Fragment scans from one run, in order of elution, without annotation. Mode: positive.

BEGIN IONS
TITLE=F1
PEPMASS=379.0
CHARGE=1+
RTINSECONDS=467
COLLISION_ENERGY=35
311.0 100
309.9 32
END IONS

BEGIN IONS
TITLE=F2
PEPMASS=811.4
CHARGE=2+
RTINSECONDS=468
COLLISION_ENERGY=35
1223.6 2
1222.5 9
1221.6 5
1166.7 4
1165.6 17
1164.6 12
1067.5 2
1066.5 5
1065.5 7
995.4 3
994.5 3
802.1 5
794.0 9
793.3 6
788.6 22
787.8 6
737.5 33
736.7 100
728.6 4
727.9 4
723.1 12
722.3 5
680.9 18
680.1 54
667.0 4
666.1 15
539.4 2
308.2 2
END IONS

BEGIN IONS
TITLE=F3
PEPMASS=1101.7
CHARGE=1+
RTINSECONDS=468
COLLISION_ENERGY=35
1083.5 30
1073.5 3
1043.5 15
988.6 3
970.4 5
892.4 6
891.3 6
859.4 2
834.3 3
833.4 2
745.5 1
744.9 1
665.2 100
647.3 27
632.4 4
619.6 1
607.3 11
598.4 3
536.4 2
535.6 2
514.4 3
504.3 2
486.3 10
485.2 15
391.3 2
372.2 2
357.2 2
339.1 4
END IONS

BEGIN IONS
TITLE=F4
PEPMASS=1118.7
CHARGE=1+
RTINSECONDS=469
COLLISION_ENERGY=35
1101.0 100
END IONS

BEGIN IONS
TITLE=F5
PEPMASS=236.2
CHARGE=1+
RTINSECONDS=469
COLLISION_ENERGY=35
166.1 28
159.1 2
151.2 3
87.1 60
86.1 100
END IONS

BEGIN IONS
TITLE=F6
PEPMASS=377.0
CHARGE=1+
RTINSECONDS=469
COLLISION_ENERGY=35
309.0 100
308.0 35
END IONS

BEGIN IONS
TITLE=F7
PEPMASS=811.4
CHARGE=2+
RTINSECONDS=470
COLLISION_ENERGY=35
1223.6 2
1222.7 6
1221.6 6
1166.7 4
1165.6 18
1164.6 12
1066.5 6
1065.5 7
995.7 2
994.5 4
801.8 4
794.1 6
793.3 7
788.6 15
788.0 7
780.5 2
737.5 18
736.7 100
728.6 2
727.7 4
723.1 12
722.4 6
680.5 38
679.8 19
666.3 13
538.2 2
439.3 2
308.3 3
END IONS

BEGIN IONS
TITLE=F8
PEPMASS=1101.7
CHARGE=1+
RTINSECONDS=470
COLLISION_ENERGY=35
1083.6 29
1073.4 3
1043.5 25
988.5 3
970.4 6
892.3 6
891.4 6
874.8 1
873.7 2
857.5 1
834.4 4
745.2 1
712.6 1
665.9 2
665.3 100
647.3 37
632.3 3
607.3 12
598.4 4
536.3 2
514.4 2
504.4 3
486.3 6
485.3 17
391.2 4
372.2 3
356.9 2
339.1 6
END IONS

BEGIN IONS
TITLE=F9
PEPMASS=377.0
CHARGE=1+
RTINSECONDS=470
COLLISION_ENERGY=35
309.0 100
308.0 32
END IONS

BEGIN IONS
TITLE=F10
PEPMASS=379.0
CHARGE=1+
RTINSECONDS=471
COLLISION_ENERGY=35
361.0 1
311.0 100
310.0 42
END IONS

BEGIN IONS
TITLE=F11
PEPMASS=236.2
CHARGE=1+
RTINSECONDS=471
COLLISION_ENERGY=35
166.2 28
159.2 1
151.2 3
87.2 58
86.2 100
END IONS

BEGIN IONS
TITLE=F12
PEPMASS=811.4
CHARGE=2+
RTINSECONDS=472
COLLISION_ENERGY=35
1223.6 3
1222.6 6
1221.6 5
1166.5 6
1165.6 15
1164.5 14
1067.5 2
1066.5 7
1065.5 5
995.5 4
994.4 4
801.9 4
794.0 10
793.3 8
788.5 28
737.9 5
737.0 100
736.3 29
728.3 3
723.5 5
722.8 10
681.0 15
680.2 51
671.4 2
667.2 4
666.2 12
538.2 2
308.1 4
END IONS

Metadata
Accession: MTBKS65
